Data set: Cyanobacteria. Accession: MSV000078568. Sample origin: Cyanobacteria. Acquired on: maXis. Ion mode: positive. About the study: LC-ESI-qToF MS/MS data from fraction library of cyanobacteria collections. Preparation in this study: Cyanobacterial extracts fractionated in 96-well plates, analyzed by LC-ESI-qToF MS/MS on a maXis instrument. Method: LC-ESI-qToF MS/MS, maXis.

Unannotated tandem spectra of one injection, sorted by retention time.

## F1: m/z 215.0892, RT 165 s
52.083 : 58
97.996 : 63
98.075 : 69
116.005 : 69
125.061 : 68
132.971 : 57
134.015 : 62
134.981 : 119
136.999 : 62
140.030 : 67
142.029 : 54
144.950 : 53
146.006 : 75
147.008 : 60
154.110 : 55
158.928 : 64
167.066 : 60
179.059 : 65
181.089 : 63
189.027 : 58
192.988 : 70
194.928 : 57
194.956 : 55
195.034 : 53
197.078 : 171
213.040 : 55
213.152 : 69
215.089 : 999

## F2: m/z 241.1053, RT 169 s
105.068 : 56
112.050 : 48
119.085 : 74
120.008 : 59
121.030 : 48
122.072 : 53
123.077 : 55
136.043 : 47
137.056 : 48
146.039 : 56
149.059 : 62
151.041 : 48
157.032 : 49
160.954 : 49
162.973 : 406
163.003 : 51
165.089 : 76
166.019 : 54
179.961 : 89
180.985 : 113
190.071 : 67
193.084 : 106
195.076 : 53
205.084 : 52
215.958 : 49
223.092 : 289
239.090 : 70
241.105 : 999

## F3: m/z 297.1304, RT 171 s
107.088 : 86
115.049 : 85
135.089 : 85
151.036 : 83
162.973 : 90
163.037 : 83
163.072 : 83
173.059 : 83
177.091 : 85
184.099 : 98
197.077 : 83
201.101 : 92
202.062 : 133
205.084 : 116
207.104 : 150
215.064 : 107
215.087 : 86
223.032 : 98
233.146 : 109
235.102 : 88
237.074 : 86
251.090 : 118
258.253 : 103
261.094 : 86
277.077 : 109
279.126 : 92
295.112 : 533
297.131 : 999

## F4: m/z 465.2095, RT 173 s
150.067 : 103
151.071 : 89
162.968 : 89
185.113 : 95
211.095 : 162
240.087 : 111
241.107 : 203
244.103 : 93
251.122 : 91
261.001 : 93
267.064 : 99
267.110 : 103
279.118 : 140
293.138 : 93
307.110 : 101
314.073 : 113
319.126 : 103
324.120 : 93
328.099 : 103
333.125 : 103
359.126 : 109
374.175 : 91
388.034 : 97
422.112 : 93
449.215 : 95
458.962 : 95
463.199 : 324
465.207 : 999

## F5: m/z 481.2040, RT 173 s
167.002 : 166
180.078 : 136
197.043 : 155
212.034 : 155
221.077 : 136
224.099 : 155
241.106 : 422
243.115 : 191
255.090 : 142
261.123 : 139
262.114 : 150
263.125 : 286
265.104 : 180
291.051 : 136
303.091 : 152
309.091 : 174
310.047 : 150
317.131 : 131
319.111 : 212
319.180 : 133
338.128 : 204
347.134 : 144
349.128 : 131
351.135 : 250
407.165 : 166
463.192 : 264
479.188 : 555
481.205 : 999

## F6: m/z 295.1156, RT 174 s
105.065 : 83
121.041 : 96
128.067 : 95
135.044 : 93
135.077 : 118
137.017 : 88
146.074 : 95
153.052 : 81
163.044 : 98
177.094 : 88
191.078 : 96
197.078 : 103
205.082 : 86
212.091 : 84
216.081 : 84
217.065 : 86
219.101 : 127
237.016 : 83
239.070 : 83
247.117 : 86
249.113 : 118
276.089 : 101
277.103 : 265
279.115 : 143
293.099 : 154
293.136 : 312
293.259 : 115
295.114 : 999

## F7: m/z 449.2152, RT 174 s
119.026 : 80
146.088 : 74
153.052 : 71
179.038 : 72
179.067 : 72
194.129 : 80
215.000 : 81
223.090 : 86
227.069 : 74
237.106 : 114
243.106 : 114
269.108 : 81
285.092 : 75
287.085 : 81
288.123 : 75
308.073 : 83
314.059 : 71
317.128 : 72
319.148 : 78
343.109 : 85
348.101 : 81
365.157 : 77
372.245 : 75
373.021 : 83
375.818 : 78
447.124 : 111
447.199 : 330
449.214 : 999

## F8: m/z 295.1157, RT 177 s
99.008 : 120
105.067 : 136
121.064 : 146
125.059 : 158
149.058 : 190
157.067 : 115
161.068 : 109
165.132 : 122
187.073 : 126
191.069 : 128
197.079 : 122
198.175 : 109
198.973 : 109
201.092 : 144
205.086 : 126
219.099 : 148
221.080 : 140
249.078 : 195
257.042 : 111
259.126 : 126
275.126 : 184
276.124 : 144
277.106 : 152
278.115 : 130
279.119 : 255
293.097 : 318
293.134 : 849
295.115 : 999

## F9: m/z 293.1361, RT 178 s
128.066 : 45
131.082 : 54
137.058 : 43
153.052 : 41
159.074 : 44
160.133 : 137
165.055 : 57
175.044 : 42
185.098 : 54
203.107 : 52
205.085 : 49
211.100 : 62
219.098 : 48
223.088 : 70
229.089 : 45
231.033 : 48
231.101 : 72
233.046 : 46
233.109 : 45
245.068 : 43
247.097 : 50
249.111 : 49
275.125 : 79
277.108 : 52
277.152 : 43
291.119 : 188
291.192 : 56
293.137 : 999

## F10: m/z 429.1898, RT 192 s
110.035 : 226
117.069 : 479
123.046 : 321
147.042 : 210
157.097 : 318
175.110 : 456
185.110 : 287
193.082 : 436
195.108 : 260
197.126 : 325
215.101 : 352
215.122 : 214
221.119 : 237
228.101 : 280
231.100 : 256
235.127 : 306
239.105 : 226
281.151 : 241
299.128 : 272
299.165 : 264
309.145 : 230
310.148 : 230
327.153 : 387
385.157 : 406
387.172 : 429
395.056 : 222
409.217 : 287
429.190 : 999

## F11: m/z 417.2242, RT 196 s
113.055 : 38
114.067 : 31
123.043 : 31
133.078 : 36
151.010 : 36
153.054 : 41
169.110 : 42
174.105 : 41
177.056 : 36
187.080 : 34
205.032 : 34
231.054 : 42
232.074 : 38
243.068 : 32
245.122 : 34
259.115 : 34
287.127 : 36
302.156 : 32
333.132 : 32
337.151 : 45
341.191 : 32
345.162 : 42
351.219 : 42
367.151 : 40
385.179 : 32
415.136 : 41
415.208 : 591
417.222 : 999

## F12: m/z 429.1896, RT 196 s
95.048 : 474
134.031 : 253
155.114 : 258
162.833 : 295
179.071 : 258
185.091 : 341
187.070 : 327
195.099 : 327
221.116 : 387
235.131 : 497
245.117 : 281
257.113 : 322
257.919 : 318
267.111 : 281
299.129 : 589
300.122 : 295
301.140 : 327
309.087 : 262
348.182 : 373
357.165 : 267
359.167 : 285
380.182 : 267
385.158 : 322
404.159 : 276
413.163 : 341
413.196 : 382
414.163 : 295
429.189 : 999

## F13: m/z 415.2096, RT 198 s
106.983 : 48
117.067 : 51
120.097 : 55
127.072 : 52
129.068 : 54
146.045 : 47
146.105 : 46
155.003 : 48
161.063 : 48
161.090 : 57
183.106 : 47
185.096 : 47
205.087 : 46
209.101 : 49
209.125 : 54
219.143 : 46
239.045 : 69
249.034 : 58
251.137 : 48
279.175 : 48
288.161 : 50
301.109 : 71
303.087 : 48
315.135 : 51
331.217 : 50
337.156 : 50
413.193 : 304
415.208 : 999

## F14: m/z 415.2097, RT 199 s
137.101 : 24
143.025 : 37
161.055 : 42
163.076 : 56
168.048 : 30
187.097 : 26
193.126 : 31
207.108 : 34
227.110 : 25
233.116 : 29
301.178 : 23
319.160 : 32
325.129 : 37
335.235 : 24
337.158 : 29
361.071 : 23
365.650 : 24
371.211 : 29
374.714 : 23
376.154 : 24
377.232 : 27
386.166 : 35
399.186 : 33
399.221 : 24
400.180 : 29
413.124 : 28
413.192 : 173
415.209 : 999

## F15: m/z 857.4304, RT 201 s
249.104 : 136
271.093 : 112
348.145 : 82
357.163 : 89
385.164 : 161
387.180 : 86
389.187 : 139
403.174 : 206
404.170 : 100
415.211 : 257
417.227 : 75
421.185 : 82
429.188 : 97
430.188 : 77
431.202 : 656
432.204 : 248
433.219 : 999
434.223 : 215
435.230 : 175
445.183 : 139
447.200 : 361
448.207 : 101
449.214 : 800
450.214 : 169
451.227 : 197
452.221 : 75
465.205 : 242
467.218 : 88

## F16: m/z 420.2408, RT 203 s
91.060 : 156
105.038 : 125
145.103 : 156
161.005 : 136
165.055 : 133
167.075 : 128
174.071 : 130
175.094 : 136
194.115 : 125
201.085 : 229
210.084 : 203
213.103 : 133
221.119 : 154
225.123 : 138
251.121 : 198
253.087 : 130
262.114 : 133
283.137 : 133
299.144 : 125
312.143 : 128
329.109 : 125
341.135 : 141
358.210 : 133
387.172 : 180
417.222 : 725
418.188 : 156
418.228 : 999
420.243 : 472

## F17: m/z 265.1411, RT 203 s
108.054 : 23
123.078 : 31
131.086 : 32
143.068 : 38
147.043 : 18
149.096 : 26
153.062 : 18
156.041 : 22
163.075 : 27
175.071 : 22
177.091 : 104
191.108 : 33
193.065 : 22
198.054 : 29
201.094 : 18
202.098 : 32
203.106 : 30
217.087 : 26
219.101 : 55
220.109 : 26
221.119 : 27
222.112 : 21
231.099 : 19
233.090 : 28
245.152 : 22
247.139 : 26
263.125 : 260
265.142 : 999

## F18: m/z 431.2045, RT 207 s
175.036 : 95
189.050 : 58
205.110 : 60
233.117 : 101
250.120 : 59
271.129 : 77
276.120 : 51
277.136 : 57
291.124 : 67
299.125 : 478
300.134 : 74
301.135 : 124
307.113 : 68
317.140 : 93
321.109 : 51
331.147 : 57
357.164 : 157
358.171 : 78
360.186 : 54
385.160 : 686
386.165 : 145
387.168 : 186
388.173 : 103
413.196 : 51
415.210 : 75
416.207 : 56
429.187 : 205
431.203 : 999

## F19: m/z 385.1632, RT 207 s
95.048 : 69
118.040 : 86
129.070 : 91
135.081 : 83
163.044 : 95
174.137 : 77
176.086 : 67
181.074 : 81
199.114 : 70
203.103 : 999
204.109 : 158
205.089 : 67
205.114 : 75
217.161 : 75
221.112 : 102
227.065 : 72
229.128 : 80
235.046 : 84
239.116 : 86
279.118 : 67
287.128 : 73
301.140 : 80
303.122 : 89
328.152 : 70
370.166 : 72
375.153 : 89
383.147 : 89
383.215 : 77

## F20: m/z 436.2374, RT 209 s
109.066 : 100
157.044 : 95
168.069 : 96
203.096 : 146
209.110 : 98
217.121 : 123
219.105 : 114
233.110 : 130
247.122 : 166
272.133 : 125
286.128 : 98
301.111 : 93
301.140 : 228
303.122 : 136
307.135 : 100
358.165 : 170
359.181 : 168
364.191 : 118
373.164 : 105
388.179 : 193
389.151 : 130
389.192 : 185
416.244 : 98
417.217 : 162
419.202 : 111
433.219 : 999
434.223 : 591
436.234 : 403

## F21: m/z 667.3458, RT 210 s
141.019 : 67
151.069 : 75
172.053 : 63
198.140 : 86
226.131 : 69
235.095 : 67
239.101 : 69
247.142 : 62
273.080 : 73
273.149 : 65
279.115 : 67
281.148 : 63
316.122 : 83
331.080 : 72
338.887 : 66
343.153 : 110
345.166 : 999
346.171 : 371
347.185 : 72
348.179 : 112
356.198 : 65
364.259 : 62
369.126 : 65
381.651 : 77
420.177 : 63
449.181 : 63
611.359 : 76
648.338 : 65

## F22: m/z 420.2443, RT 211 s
114.080 : 84
121.064 : 91
143.035 : 88
149.023 : 86
173.062 : 88
181.089 : 91
181.124 : 83
227.115 : 83
233.125 : 84
270.101 : 88
277.140 : 144
279.092 : 135
283.140 : 97
284.095 : 129
315.185 : 86
320.155 : 99
328.204 : 118
341.140 : 83
345.169 : 115
387.666 : 97
389.216 : 84
405.205 : 95
416.915 : 84
417.192 : 359
417.224 : 999
418.191 : 222
418.231 : 486
420.247 : 486

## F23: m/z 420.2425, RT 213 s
95.054 : 123
107.048 : 120
133.062 : 126
147.047 : 123
147.086 : 126
147.117 : 141
159.073 : 141
163.077 : 128
165.025 : 147
171.072 : 128
181.089 : 144
193.046 : 144
199.009 : 120
234.117 : 149
255.073 : 120
275.066 : 128
290.131 : 141
301.140 : 123
312.097 : 120
321.078 : 126
335.192 : 147
351.092 : 149
361.151 : 128
381.192 : 123
412.198 : 123
417.223 : 999
418.229 : 852
420.245 : 445

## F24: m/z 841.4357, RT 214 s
206.082 : 137
279.121 : 118
299.127 : 159
357.190 : 110
385.173 : 123
387.176 : 137
389.191 : 127
413.189 : 232
414.194 : 153
415.207 : 999
416.211 : 254
417.186 : 146
417.220 : 249
418.226 : 133
419.200 : 112
419.241 : 180
429.190 : 266
431.203 : 464
432.211 : 165
433.221 : 641
435.229 : 299
445.162 : 144
447.202 : 142
448.201 : 187
449.211 : 797
450.219 : 176
451.224 : 123
465.203 : 157

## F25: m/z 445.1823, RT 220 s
121.102 : 201
131.086 : 193
173.033 : 223
189.090 : 189
203.063 : 272
205.074 : 250
209.039 : 189
233.113 : 999
245.118 : 189
271.111 : 291
277.114 : 185
285.035 : 212
314.147 : 212
315.115 : 254
317.138 : 265
329.171 : 242
330.117 : 201
359.149 : 212
365.190 : 307
375.193 : 197
382.211 : 216
385.141 : 246
403.174 : 575
429.181 : 322
430.192 : 469
437.199 : 201
443.169 : 291
445.183 : 530

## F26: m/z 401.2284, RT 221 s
113.064 : 110
127.115 : 100
129.093 : 90
135.114 : 96
145.084 : 82
149.055 : 84
157.109 : 98
181.060 : 92
181.103 : 82
197.997 : 84
199.071 : 149
210.096 : 102
215.146 : 84
229.179 : 117
235.092 : 82
239.018 : 88
293.099 : 98
300.091 : 90
306.107 : 86
307.117 : 102
323.189 : 90
337.185 : 102
355.150 : 92
385.092 : 86
398.199 : 149
399.139 : 100
399.217 : 749
401.227 : 999

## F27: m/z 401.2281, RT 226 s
111.041 : 51
145.063 : 53
145.089 : 66
153.081 : 68
165.091 : 57
181.054 : 63
185.102 : 53
195.095 : 54
197.043 : 58
201.141 : 54
216.095 : 60
220.058 : 53
233.096 : 58
242.957 : 63
245.118 : 56
250.154 : 55
265.075 : 53
278.221 : 64
287.145 : 54
302.046 : 64
316.143 : 58
318.153 : 91
321.082 : 54
359.187 : 58
363.159 : 58
399.176 : 149
399.212 : 545
401.228 : 999

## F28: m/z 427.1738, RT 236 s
93.071 : 236
109.061 : 193
117.069 : 197
125.059 : 352
133.063 : 223
137.059 : 330
145.113 : 197
162.039 : 257
162.098 : 193
163.071 : 244
185.010 : 201
195.170 : 257
220.149 : 201
221.157 : 210
285.139 : 197
296.993 : 197
299.122 : 999
309.144 : 214
327.148 : 296
329.164 : 232
341.162 : 244
357.209 : 223
371.190 : 403
385.164 : 905
407.210 : 309
411.189 : 201
425.210 : 206
427.172 : 489

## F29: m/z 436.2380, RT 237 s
187.078 : 213
219.098 : 213
247.104 : 226
249.135 : 226
251.127 : 213
280.114 : 247
292.115 : 213
302.135 : 251
303.155 : 393
305.136 : 284
331.152 : 573
332.162 : 289
335.163 : 222
345.210 : 222
349.154 : 280
355.185 : 213
371.181 : 217
372.196 : 263
375.175 : 255
377.053 : 230
389.193 : 493
399.222 : 217
417.224 : 293
417.708 : 217
418.227 : 247
433.215 : 882
434.220 : 468
436.239 : 999

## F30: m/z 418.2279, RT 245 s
121.062 : 93
184.026 : 99
191.085 : 113
192.947 : 104
193.011 : 104
195.097 : 97
203.091 : 144
205.080 : 102
206.148 : 104
218.125 : 115
237.273 : 97
247.148 : 117
253.015 : 99
274.120 : 104
285.147 : 175
287.005 : 108
308.095 : 119
318.182 : 97
343.220 : 113
363.197 : 95
371.179 : 517
372.182 : 181
375.135 : 95
397.208 : 153
398.201 : 104
415.210 : 999
416.211 : 935
418.227 : 811

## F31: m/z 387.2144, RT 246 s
109.064 : 97
124.995 : 80
137.055 : 100
143.075 : 85
145.066 : 84
151.078 : 91
160.084 : 100
175.115 : 163
189.096 : 102
197.007 : 97
201.762 : 85
205.123 : 89
215.105 : 95
225.125 : 91
229.068 : 95
269.122 : 93
270.095 : 93
285.152 : 123
299.164 : 108
314.316 : 93
319.144 : 91
333.187 : 110
335.112 : 111
345.166 : 82
371.179 : 84
373.214 : 143
385.199 : 156
387.214 : 999

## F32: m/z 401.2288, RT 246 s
109.072 : 73
117.030 : 65
120.960 : 80
144.981 : 112
147.076 : 71
159.126 : 99
167.100 : 63
169.105 : 63
181.124 : 70
194.132 : 68
201.093 : 68
201.132 : 77
213.081 : 68
217.086 : 73
221.116 : 71
235.095 : 75
246.119 : 73
251.018 : 65
262.153 : 82
289.122 : 71
291.241 : 73
304.073 : 84
315.146 : 65
345.118 : 66
385.201 : 66
399.213 : 612
399.301 : 162
401.227 : 999

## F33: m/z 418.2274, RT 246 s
156.021 : 86
162.062 : 90
165.071 : 117
170.116 : 88
170.997 : 90
177.089 : 88
179.073 : 81
205.094 : 96
215.052 : 94
218.127 : 221
226.053 : 113
245.113 : 136
269.069 : 82
285.140 : 142
318.142 : 100
332.157 : 84
342.181 : 86
370.183 : 105
371.181 : 165
372.157 : 144
372.193 : 138
388.109 : 82
399.213 : 374
404.232 : 82
415.207 : 999
416.215 : 481
416.297 : 127
418.231 : 389

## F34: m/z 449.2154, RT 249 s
137.057 : 122
147.041 : 130
167.065 : 174
193.085 : 361
207.100 : 202
219.064 : 125
219.100 : 439
220.102 : 224
233.115 : 342
239.091 : 145
247.130 : 183
273.147 : 197
277.145 : 125
279.123 : 138
301.140 : 410
317.135 : 352
331.150 : 538
332.153 : 164
343.152 : 366
344.157 : 245
345.166 : 142
357.168 : 470
389.191 : 247
403.172 : 335
404.174 : 120
415.211 : 163
447.189 : 244
449.213 : 999

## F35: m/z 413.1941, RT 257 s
105.087 : 73
109.064 : 112
118.070 : 76
119.085 : 257
145.058 : 112
145.103 : 69
151.100 : 71
152.078 : 104
173.089 : 78
175.110 : 65
177.125 : 72
183.122 : 90
197.136 : 65
233.091 : 76
247.091 : 71
249.107 : 71
249.141 : 71
273.106 : 72
276.160 : 100
295.701 : 82
319.151 : 66
328.167 : 65
349.230 : 66
358.217 : 65
371.179 : 145
387.219 : 72
407.238 : 65
413.195 : 999

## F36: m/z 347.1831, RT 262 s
101.008 : 76
121.063 : 64
129.068 : 70
136.050 : 76
137.055 : 91
139.886 : 64
143.175 : 67
155.093 : 65
171.082 : 71
185.135 : 68
189.134 : 78
195.115 : 70
197.097 : 70
209.001 : 70
209.102 : 73
219.102 : 76
247.101 : 65
258.227 : 73
271.129 : 126
273.189 : 78
279.009 : 87
285.163 : 67
301.217 : 70
306.274 : 70
329.211 : 90
329.818 : 70
345.169 : 389
347.184 : 999

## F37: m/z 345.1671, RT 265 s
46.034 : 92
79.078 : 102
121.100 : 86
125.059 : 96
135.078 : 139
145.095 : 86
147.117 : 96
149.097 : 98
155.055 : 102
157.097 : 111
165.071 : 100
167.136 : 86
169.058 : 125
173.091 : 92
186.081 : 117
205.099 : 88
226.988 : 88
239.107 : 102
247.135 : 113
273.191 : 88
292.758 : 98
301.987 : 96
305.122 : 90
314.991 : 90
329.214 : 119
343.140 : 107
343.233 : 105
345.164 : 999

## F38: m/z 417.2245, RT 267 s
177.086 : 69
178.096 : 37
187.077 : 32
195.101 : 33
207.102 : 49
218.125 : 97
229.083 : 45
245.113 : 90
247.129 : 41
257.145 : 37
259.130 : 33
259.165 : 35
263.126 : 37
285.146 : 89
331.150 : 53
355.224 : 130
356.226 : 41
361.200 : 36
369.166 : 139
370.170 : 40
371.182 : 184
372.190 : 60
373.200 : 57
397.198 : 42
399.216 : 90
414.194 : 32
415.207 : 499
417.225 : 999

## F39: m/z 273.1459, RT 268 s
143.092 : 20
153.015 : 22
154.048 : 19
156.093 : 21
157.104 : 18
158.058 : 19
164.935 : 21
173.015 : 21
175.114 : 21
179.064 : 19
180.083 : 20
181.039 : 25
189.087 : 24
197.021 : 21
201.163 : 19
204.087 : 24
207.103 : 19
214.915 : 20
215.140 : 19
217.102 : 20
227.146 : 26
231.173 : 40
233.094 : 19
251.115 : 20
252.919 : 27
253.046 : 27
271.129 : 135
273.146 : 999

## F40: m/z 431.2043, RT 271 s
147.040 : 150
157.099 : 102
167.067 : 111
201.087 : 135
219.097 : 221
233.114 : 119
246.135 : 104
261.111 : 127
293.242 : 104
299.127 : 152
331.152 : 131
332.918 : 113
371.182 : 194
375.200 : 138
383.215 : 133
385.160 : 609
386.169 : 206
387.170 : 156
387.214 : 140
400.216 : 106
412.174 : 121
413.184 : 111
414.201 : 117
416.249 : 110
417.222 : 135
429.181 : 336
429.224 : 156
431.205 : 999

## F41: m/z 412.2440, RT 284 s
105.067 : 630
143.073 : 968
157.059 : 722
172.134 : 676
183.076 : 630
197.208 : 753
198.101 : 753
201.127 : 615
206.088 : 630
207.147 : 814
215.982 : 661
216.087 : 691
231.099 : 630
243.098 : 983
252.062 : 983
273.152 : 630
283.132 : 937
289.095 : 691
301.144 : 814
304.045 : 645
313.181 : 768
318.161 : 753
342.126 : 645
346.102 : 753
369.169 : 999
388.223 : 661
388.290 : 691
391.201 : 753

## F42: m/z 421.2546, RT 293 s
107.049 : 83
141.070 : 82
150.028 : 89
191.143 : 102
195.140 : 121
229.082 : 87
247.132 : 132
250.123 : 180
253.055 : 94
253.103 : 120
287.157 : 123
328.380 : 94
330.873 : 83
331.149 : 160
333.166 : 218
355.432 : 87
371.174 : 125
373.313 : 83
374.203 : 91
375.050 : 123
382.172 : 92
385.259 : 111
401.227 : 102
416.210 : 143
417.221 : 277
418.227 : 299
419.241 : 999
421.253 : 678

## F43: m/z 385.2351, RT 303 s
95.083 : 10
123.110 : 11
133.028 : 9
141.130 : 11
143.080 : 10
169.048 : 11
193.157 : 10
198.126 : 10
205.081 : 9
208.047 : 10
224.205 : 9
233.049 : 9
239.079 : 12
240.948 : 9
249.013 : 11
267.055 : 9
273.916 : 9
303.778 : 10
321.899 : 9
327.155 : 9
328.197 : 9
339.161 : 9
344.154 : 10
362.200 : 10
362.965 : 12
371.183 : 11
376.161 : 10
385.236 : 999

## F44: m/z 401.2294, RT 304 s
192.146 : 71
219.096 : 69
227.072 : 80
233.112 : 136
247.123 : 66
259.098 : 62
273.106 : 81
273.144 : 69
299.051 : 66
301.217 : 64
303.109 : 67
323.086 : 97
327.172 : 101
340.908 : 76
343.184 : 105
381.204 : 62
399.212 : 360
399.307 : 50
401.229 : 999

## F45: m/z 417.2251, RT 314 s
108.023 : 40
147.037 : 45
205.087 : 45
223.094 : 150
259.127 : 64
272.173 : 56
280.097 : 39
287.162 : 143
291.124 : 43
291.152 : 47
310.016 : 42
315.159 : 130
317.165 : 58
320.152 : 39
331.153 : 51
341.171 : 120
342.177 : 38
355.227 : 53
356.228 : 39
357.210 : 38
371.182 : 338
372.183 : 81
373.194 : 38
397.191 : 51
399.210 : 65
414.198 : 47
415.209 : 615
417.224 : 999

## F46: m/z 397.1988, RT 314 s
117.071 : 182
121.070 : 178
121.105 : 159
131.048 : 185
134.109 : 189
146.069 : 189
147.115 : 178
150.055 : 155
162.093 : 151
193.127 : 204
206.866 : 140
207.135 : 185
208.139 : 163
209.151 : 144
228.138 : 178
231.145 : 201
240.105 : 174
245.168 : 182
254.096 : 155
257.087 : 151
257.150 : 144
312.048 : 197
313.179 : 155
316.689 : 197
316.809 : 155
341.172 : 204
343.242 : 170
397.198 : 999

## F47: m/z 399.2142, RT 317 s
121.960 : 22
131.054 : 29
148.097 : 27
157.104 : 22
163.080 : 26
167.072 : 38
171.099 : 28
172.136 : 22
191.107 : 22
194.126 : 22
220.143 : 24
235.131 : 22
241.774 : 22
275.196 : 22
283.013 : 22
286.124 : 23
289.221 : 28
299.195 : 24
313.034 : 23
313.181 : 52
341.172 : 50
348.194 : 22
356.694 : 30
369.899 : 26
381.865 : 27
397.198 : 84
397.319 : 26
399.213 : 999

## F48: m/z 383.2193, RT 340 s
109.104 : 7
117.069 : 7
139.075 : 6
143.116 : 7
159.114 : 6
167.074 : 6
179.145 : 7
189.087 : 6
205.123 : 7
207.095 : 10
218.131 : 8
229.197 : 10
234.104 : 7
281.100 : 6
289.041 : 7
299.194 : 7
307.232 : 6
313.170 : 8
319.183 : 8
319.219 : 6
336.230 : 8
339.228 : 6
349.037 : 7
356.235 : 6
362.241 : 8
366.336 : 9
381.198 : 9
383.220 : 999

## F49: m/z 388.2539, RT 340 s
119.087 : 319
131.118 : 312
137.097 : 312
149.026 : 333
151.032 : 251
159.116 : 265
165.058 : 306
168.195 : 238
181.046 : 285
189.052 : 312
192.137 : 238
193.162 : 292
205.089 : 258
219.096 : 245
225.099 : 258
228.959 : 245
254.089 : 312
273.142 : 251
275.123 : 238
275.175 : 415
285.122 : 272
327.117 : 299
362.078 : 272
385.220 : 319
386.228 : 258
388.251 : 999

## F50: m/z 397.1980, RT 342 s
88.949 : 464
107.088 : 473
128.062 : 366
129.057 : 375
141.092 : 446
142.072 : 428
147.080 : 669
151.074 : 705
153.057 : 419
162.014 : 357
167.067 : 366
177.052 : 357
198.076 : 419
219.032 : 357
219.093 : 410
261.046 : 473
267.131 : 589
275.199 : 392
276.147 : 419
303.227 : 410
325.171 : 660
333.140 : 428
335.101 : 384
355.183 : 731
357.144 : 633
360.234 : 410
379.178 : 384
397.197 : 999

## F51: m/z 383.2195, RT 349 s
112.084 : 21
119.087 : 27
149.062 : 24
163.103 : 22
164.213 : 20
167.087 : 22
175.113 : 22
175.147 : 25
179.145 : 42
198.886 : 23
205.163 : 24
221.115 : 22
223.847 : 22
234.047 : 21
251.100 : 24
259.158 : 23
264.129 : 28
277.916 : 23
311.169 : 25
317.211 : 30
317.263 : 25
317.830 : 21
346.239 : 22
348.662 : 29
364.847 : 29
381.203 : 80
381.262 : 40
383.219 : 999
